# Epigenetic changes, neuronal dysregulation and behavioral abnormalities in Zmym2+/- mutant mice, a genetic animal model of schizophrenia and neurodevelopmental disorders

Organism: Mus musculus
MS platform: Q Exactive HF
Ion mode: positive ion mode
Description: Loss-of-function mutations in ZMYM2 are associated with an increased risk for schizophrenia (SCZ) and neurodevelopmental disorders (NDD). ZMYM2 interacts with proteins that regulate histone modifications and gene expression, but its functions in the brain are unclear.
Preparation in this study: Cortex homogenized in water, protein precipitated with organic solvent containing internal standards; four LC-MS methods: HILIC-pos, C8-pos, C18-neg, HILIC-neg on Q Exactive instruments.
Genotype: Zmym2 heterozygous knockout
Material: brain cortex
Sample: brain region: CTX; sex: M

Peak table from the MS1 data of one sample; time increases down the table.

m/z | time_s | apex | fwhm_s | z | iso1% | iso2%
134.045 | 289 | 8.4e5 | 5 | - | - | -
123.092 | 289 | 5.7e5 | 33 | - | - | -
148.061 | 289 | 5.6e5 | 3 | - | - | -
198.038 | 289 | 1.6e6 | 4 | 1 | 6 | -
124.087 | 290 | 2.9e6 | 1 | - | - | -
198.185 | 290 | 1.9e6 | 9 | - | - | -
216.085 | 290 | 7.7e5 | 32 | - | - | -
212.053 | 290 | 3.1e5 | 5 | 1 | 10 | -
100.076 | 290 | 2.3e6 | 4 | - | - | -
114.066 | 290 | 5.5e5 | 12 | - | - | -
742.538 | 290 | 2.6e5 | 5 | 1 | 45 | -
125.071 | 290 | 2.3e6 | 4 | - | - | -
148.060 | 291 | 6.7e5 | 3 | 1 | 6 | -
263.074 | 291 | 5.6e5 | 4 | 1 | 10 | -
114.092 | 291 | 2.9e5 | 40 | 1 | 7 | -
134.045 | 292 | 6.2e5 | 2 | - | - | -
256.175 | 292 | 1.9e6 | 7 | - | - | -
137.046 | 292 | 1.9e6 | 1 | - | - | -
214.094 | 292 | 2.4e5 | 2 | - | - | -
287.081 | 293 | 3.9e5 | 5 | - | - | -
138.043 | 293 | 4.9e5 | 1 | - | - | -
100.076 | 294 | 2.1e6 | 3 | - | - | -
616.176 | 294 | 1.1e6 | 7 | - | - | -
625.518 | 294 | 1.4e6 | 4 | 1 | 46 | -
123.056 | 295 | 9.4e5 | 7 | - | - | -
629.540 | 295 | 5.0e5 | 4 | 1 | 17 | -
623.502 | 295 | 3.3e5 | 3 | - | - | -
599.503 | 296 | 1.8e6 | 4 | 1 | 49 | 10
617.179 | 296 | 3.9e5 | 7 | - | - | -
274.081 | 296 | 5.7e5 | 4 | - | - | -
79.021 | 297 | 6.5e5 | 2 | - | - | -
136.591 | 297 | 2.4e5 | 7 | 3 | 42 | -
182.104 | 297 | 9.6e5 | 8 | - | - | -
752.214 | 297 | 3.2e5 | 4 | 1 | 53 | -
100.076 | 298 | 2.4e6 | 4 | - | - | -
160.097 | 298 | 2.4e5 | 6 | - | - | -
271.166 | 298 | 2.4e5 | 3 | - | - | -
79.021 | 298 | 7.9e5 | 4 | - | - | -
110.035 | 298 | 4.3e5 | 8 | - | - | -
137.501 | 298 | 2.9e5 | 8 | - | - | -
175.002 | 299 | 6.7e5 | 5 | - | - | -
295.066 | 299 | 4.2e5 | 4 | - | - | -
141.000 | 299 | 5.6e5 | 8 | - | - | -
159.028 | 299 | 1.6e6 | 5 | 1 | 12 | -
427.108 | 299 | 5.6e5 | 5 | - | - | -
401.130 | 300 | 8.8e5 | 7 | - | - | -
178.072 | 300 | 2.7e5 | 3 | - | - | -
233.149 | 300 | 4.2e5 | 4 | - | - | -
138.052 | 300 | 3.5e5 | 2 | - | - | -
540.177 | 301 | 2.5e5 | 5 | - | - | -
198.185 | 301 | 1.8e6 | 8 | - | - | -
119.036 | 301 | 4.3e5 | 6 | - | - | -
270.085 | 301 | 1.5e6 | 8 | - | - | -
134.290 | 301 | 2.8e5 | 7 | - | - | -
539.175 | 303 | 1.3e6 | 7 | - | - | -
269.080 | 303 | 7.3e5 | 4 | - | - | -
124.087 | 303 | 2.1e6 | 8 | - | - | -
314.146 | 304 | 6.6e5 | 6 | - | - | -
313.125 | 304 | 5.2e5 | 5 | 1 | 11 | -
136.062 | 304 | 3.7e5 | 1 | - | - | -
147.076 | 304 | 2.7e5 | 6 | - | - | -
269.081 | 305 | 3.9e5 | 1 | - | - | -
125.071 | 305 | 1.8e6 | 4 | - | - | -
136.062 | 306 | 2.6e6 | 1 | - | - | -
123.056 | 306 | 8.9e5 | 5 | - | - | -
74.096 | 306 | 2.4e5 | 11 | - | - | -
123.056 | 307 | 7.8e5 | 6 | - | - | -
231.116 | 307 | 3.0e5 | 7 | - | - | -
137.065 | 308 | 2.5e5 | 2 | - | - | -
268.095 | 308 | 8.6e5 | 2 | - | - | -
268.090 | 308 | 2.7e5 | 2 | - | - | -
268.092 | 308 | 2.6e5 | 7 | - | - | -
140.107 | 308 | 5.5e5 | 28 | - | - | -
559.150 | 308 | 2.1e6 | 12 | - | - | -
153.066 | 309 | 1.6e6 | 6 | 1 | 7 | -
537.188 | 309 | 4.2e5 | 8 | 1 | 18 | -
100.076 | 309 | 2.5e6 | 4 | - | - | -
144.982 | 309 | 5.1e5 | 5 | - | - | -
536.185 | 310 | 1.7e6 | 8 | - | - | -
560.154 | 310 | 4.6e5 | 12 | - | - | -
198.185 | 310 | 1.9e6 | 8 | - | - | -
269.101 | 311 | 2.2e6 | 8 | 1 | 10 | -
124.087 | 311 | 1.8e6 | 1 | - | - | -
270.111 | 311 | 3.5e5 | 6 | - | - | -
150.055 | 311 | 2.9e5 | 10 | - | - | -
144.982 | 312 | 7.1e5 | 2 | - | - | -
268.117 | 312 | 3.7e5 | 3 | - | - | -
168.066 | 312 | 6.5e5 | 8 | - | - | -
575.125 | 312 | 3.8e5 | 9 | - | - | -
118.086 | 312 | 2.7e5 | 34 | - | - | -
158.027 | 313 | 7.6e5 | 2 | - | - | -
182.985 | 313 | 3.8e5 | 9 | - | - | -
74.096 | 313 | 2.4e5 | 19 | - | - | -
125.071 | 314 | 2.4e6 | 3 | - | - | -
124.087 | 314 | 1.7e6 | 4 | - | - | -
196.170 | 314 | 1.0e6 | 2 | - | - | -
213.114 | 314 | 2.7e5 | 27 | - | - | -
223.988 | 314 | 2.7e5 | 21 | - | - | -
100.076 | 314 | 2.5e6 | 2 | - | - | -
272.150 | 315 | 6.1e5 | 31 | - | - | -
146.980 | 315 | 5.8e5 | 4 | - | - | -
198.185 | 315 | 1.9e6 | 13 | - | - | -
288.253 | 315 | 5.2e5 | 15 | 1 | 19 | -
108.081 | 315 | 3.2e5 | 33 | - | - | -
182.104 | 315 | 3.0e5 | 6 | - | - | -
291.070 | 315 | 2.6e6 | 20 | 1 | 11 | -
307.044 | 315 | 1.8e6 | 18 | - | - | -
166.098 | 315 | 6.9e5 | 13 | - | - | -
114.066 | 315 | 6.0e5 | 4 | - | - | -
125.071 | 315 | 2.5e6 | 4 | 1 | 7 | -
158.027 | 315 | 7.8e5 | 6 | 1 | 5 | 8
132.077 | 315 | 3.3e5 | 23 | - | - | -
123.056 | 316 | 9.4e5 | 1 | - | - | -
100.076 | 316 | 2.5e6 | 2 | - | - | -
300.201 | 316 | 1.7e6 | 6 | 1 | 13 | -
216.085 | 316 | 6.1e5 | 12 | - | - | -
182.985 | 316 | 4.0e5 | 3 | - | - | -
165.114 | 316 | 2.7e5 | 9 | - | - | -
196.170 | 317 | 1.1e6 | 4 | - | - | -
283.175 | 317 | 7.4e5 | 6 | 1 | 13 | -
118.065 | 317 | 4.6e5 | 3 | - | - | -
286.274 | 317 | 3.8e5 | 24 | - | - | -
123.092 | 317 | 3.5e5 | 6 | - | - | -
148.060 | 317 | 3.4e5 | 4 | - | - | -
79.021 | 317 | 2.9e5 | 8 | - | - | -
230.140 | 317 | 2.6e5 | 19 | - | - | -
522.597 | 317 | 2.8e5 | 3 | - | - | -
125.071 | 318 | 2.7e6 | 2 | - | - | -
144.982 | 318 | 1.7e6 | 5 | - | - | -
114.066 | 318 | 6.0e5 | 1 | - | - | -
140.107 | 318 | 4.9e5 | 8 | - | - | -
100.076 | 319 | 2.2e6 | 4 | - | - | -
159.028 | 319 | 1.6e6 | 7 | - | - | -
138.049 | 319 | 9.0e5 | 5 | - | - | -
494.566 | 319 | 6.9e5 | 3 | 1 | 40 | 7
175.002 | 319 | 4.4e5 | 8 | 1 | 9 | -
108.081 | 319 | 2.7e5 | 6 | - | - | -
144.982 | 319 | 1.7e6 | 1 | - | - | -
196.170 | 319 | 1.1e6 | 5 | - | - | -
244.263 | 319 | 6.5e5 | 23 | - | - | -
152.057 | 319 | 2.2e6 | 1 | - | - | -
124.087 | 319 | 1.6e6 | 3 | - | - | -
330.300 | 319 | 8.9e5 | 30 | - | - | -
86.060 | 319 | 2.6e5 | 8 | - | - | -
272.295 | 319 | 2.5e5 | 22 | 1 | 25 | -
123.056 | 320 | 1.0e6 | 4 | - | - | -
114.066 | 320 | 4.6e5 | 8 | 1 | 5 | -
148.060 | 320 | 4.2e5 | 3 | 1 | 8 | -
130.050 | 320 | 2.4e5 | 7 | - | - | -
125.071 | 320 | 2.3e6 | 2 | - | - | -
146.980 | 320 | 8.6e5 | 6 | 1 | 5 | -
466.534 | 320 | 3.5e5 | 3 | 1 | 32 | -
574.161 | 320 | 3.0e5 | 3 | 1 | 22 | -
123.056 | 320 | 9.1e5 | 4 | - | - | -
148.060 | 321 | 4.7e5 | 2 | - | - | -
165.114 | 321 | 3.0e5 | 6 | - | - | -
147.076 | 321 | 4.1e5 | 10 | - | - | -
141.000 | 321 | 3.4e5 | 3 | - | - | -
136.062 | 322 | 6.1e5 | 2 | - | - | -
186.222 | 322 | 4.9e5 | 22 | - | - | -
118.065 | 322 | 4.0e5 | 2 | - | - | -
552.180 | 322 | 3.0e5 | 5 | 1 | 22 | -
285.096 | 322 | 5.6e5 | 2 | 1 | 13 | -
589.172 | 322 | 5.6e5 | 4 | 1 | 23 | 7
125.071 | 322 | 2.1e6 | 4 | - | - | -
135.030 | 323 | 2.6e5 | 5 | - | - | -
550.629 | 324 | 5.5e5 | 3 | 1 | 44 | 10
141.000 | 324 | 3.0e5 | 10 | - | - | -
100.076 | 324 | 2.3e6 | 3 | - | - | -
567.190 | 324 | 1.9e6 | 4 | 1 | 23 | 4
306.081 | 324 | 1.5e6 | 6 | - | - | -
384.115 | 324 | 9.7e5 | 6 | - | - | -
231.135 | 324 | 4.8e5 | 7 | - | - | -
118.065 | 324 | 4.0e5 | 5 | - | - | -
196.170 | 324 | 1.0e6 | 6 | - | - | -
496.509 | 324 | 2.1e6 | 3 | 1 | 39 | 7
322.054 | 324 | 8.5e5 | 6 | 1 | 13 | 9
186.222 | 324 | 4.5e5 | 3 | 1 | 18 | -
285.096 | 325 | 8.6e5 | 3 | - | - | -
153.054 | 325 | 5.2e5 | 5 | 1 | 7 | -
71.023 | 325 | 4.6e5 | 5 | - | - | -
71.024 | 325 | 3.7e5 | 5 | - | - | -
358.331 | 325 | 3.3e5 | 25 | - | - | -
144.982 | 325 | 1.3e6 | 3 | - | - | -
146.980 | 325 | 6.0e5 | 2 | - | - | -
204.087 | 325 | 4.5e5 | 3 | - | - | -
542.515 | 325 | 3.2e5 | 2 | 1 | 40 | 9
468.477 | 326 | 1.5e6 | 2 | 1 | 33 | 5
86.283 | 326 | 5.9e5 | 2 | - | - | -
153.060 | 327 | 6.5e5 | 2 | - | - | -
86.394 | 327 | 4.0e5 | 2 | - | - | -
125.071 | 327 | 7.7e5 | 4 | - | - | -
86.283 | 327 | 5.1e5 | 3 | - | - | -
100.076 | 327 | 1.5e6 | 4 | - | - | -
86.283 | 327 | 8.8e5 | 3 | - | - | -
86.395 | 327 | 4.5e5 | 2 | - | - | -
86.059 | 327 | 2.9e5 | 3 | - | - | -
772.527 | 328 | 4.2e5 | 3 | 1 | 45 | -
86.395 | 328 | 2.7e5 | 2 | - | - | -
780.590 | 328 | 1.9e6 | 3 | 1 | 50 | -
